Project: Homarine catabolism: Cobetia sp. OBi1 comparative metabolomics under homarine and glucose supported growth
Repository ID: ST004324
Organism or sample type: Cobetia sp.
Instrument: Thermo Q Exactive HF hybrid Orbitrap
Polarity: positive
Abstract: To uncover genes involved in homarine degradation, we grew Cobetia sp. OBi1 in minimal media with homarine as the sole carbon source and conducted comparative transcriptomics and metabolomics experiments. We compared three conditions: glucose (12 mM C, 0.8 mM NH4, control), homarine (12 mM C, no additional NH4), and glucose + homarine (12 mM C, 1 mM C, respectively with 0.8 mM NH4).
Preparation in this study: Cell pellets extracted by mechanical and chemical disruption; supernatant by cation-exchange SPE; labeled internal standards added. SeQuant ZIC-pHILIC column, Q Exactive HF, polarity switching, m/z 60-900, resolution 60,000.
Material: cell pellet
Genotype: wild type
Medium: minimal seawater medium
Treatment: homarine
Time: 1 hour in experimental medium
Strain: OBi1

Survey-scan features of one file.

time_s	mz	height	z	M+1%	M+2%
289	160.062	1.1e5	-	-	-
290	386.043	2.9e5	1	8	-
290	521.098	1.6e5	1	14	-
292	98.072	2.4e5	-	-	-
292	112.087	1.5e5	-	-	-
292	124.087	1.2e5	-	-	-
293	431.101	2.7e5	1	10	-
300	166.087	4.6e5	1	10	-
303	144.982	1.5e6	-	-	-
303	120.081	3.0e5	1	11	-
303	341.104	2.8e5	-	-	-
304	89.108	1.7e5	-	-	-
304	355.935	1.2e5	-	-	-
305	174.137	1.7e5	-	-	-
306	367.095	2.8e5	1	9	-
306	124.040	2.4e5	1	8	-
307	146.980	6.6e5	-	-	-
307	353.936	2.6e5	-	-	-
307	234.077	1.6e5	1	9	-
308	62.061	2.8e5	-	-	-
309	64.017	2.4e5	-	-	-
309	233.915	1.9e5	-	-	-
309	235.913	1.6e5	-	-	-
311	274.274	1.7e5	-	-	-
312	273.110	5.0e5	-	-	-
312	79.042	1.2e5	-	-	-
313	138.476	4.8e5	-	-	-
313	405.152	2.0e5	-	-	-
313	137.937	1.2e5	-	-	-
315	78.035	3.6e5	-	-	-
315	60.065	1.9e5	-	-	-
315	81.045	1.3e5	-	-	-
317	138.174	2.1e5	-	-	-
320	78.035	4.9e5	-	-	-
320	130.159	1.8e5	-	-	-
320	176.011	1.7e5	-	-	-
320	138.101	1.5e5	-	-	-
320	95.025	1.5e5	-	-	-
321	138.140	3.9e5	-	-	-
321	79.042	2.2e5	-	-	-
321	137.969	2.1e5	-	-	-
321	313.059	1.1e5	-	-	-
322	83.061	9.7e6	-	-	-
322	298.088	1.8e5	-	-	-
324	60.045	9.1e4	-	-	-
325	308.161	1.7e5	-	-	-
326	252.171	1.4e5	-	-	-
327	196.108	2.3e7	-	-	-
327	119.061	3.3e6	-	-	-
327	138.017	2.7e5	-	-	-
327	227.420	2.7e5	-	-	-
329	78.035	6.7e5	-	-	-
330	137.636	1.3e6	-	-	-
330	138.476	1.2e6	-	-	-
330	137.639	2.4e5	-	-	-
330	234.132	1.4e5	-	-	-
331	120.064	2.8e5	-	-	-
332	78.035	7.1e5	-	-	-
332	138.174	4.0e5	-	-	-
332	199.127	3.4e5	-	-	-
332	108.081	1.2e5	-	-	-
333	84.064	4.9e5	-	-	-
333	92.050	3.4e5	-	-	-
333	140.055	3.0e5	-	-	-
333	98.091	2.8e5	-	-	-
334	137.935	4.4e5	-	-	-
334	138.205	3.0e5	-	-	-
335	197.112	2.2e6	-	-	-
335	96.045	2.0e6	1	7	-
335	232.116	7.1e5	-	-	-
335	91.042	4.4e5	-	-	-
335	197.106	3.0e5	-	-	-
335	95.072	2.6e5	-	-	-
336	138.055	1.1e9	1	8	-
336	141.074	1.6e7	-	-	-
336	142.080	5.1e6	1	9	-
336	139.052	4.4e6	-	-	-
339	190.142	1.7e5	-	-	-
340	94.066	6.9e7	1	7	-
340	93.058	1.6e6	-	-	-
340	142.077	1.2e6	-	-	-
340	279.128	1.1e6	-	-	-
340	137.935	4.8e5	-	-	-
340	137.904	4.2e5	-	-	-
340	98.091	4.1e5	-	-	-
340	95.063	3.6e5	-	-	-
340	138.017	2.8e5	-	-	-
340	138.095	2.8e5	-	-	-
340	368.161	2.6e5	-	-	-
341	275.103	1.2e8	1	15	1
341	187.123	4.2e6	1	11	-
341	119.061	3.7e6	-	-	-
341	278.122	3.1e6	-	-	-
341	412.151	7.3e5	1	23	-
341	276.288	1.4e5	-	-	-
342	138.476	1.2e6	-	-	-
342	160.037	8.8e5	-	-	-
342	138.175	4.1e5	-	-	-
342	349.143	2.4e5	-	-	-
343	231.113	5.0e6	-	-	-
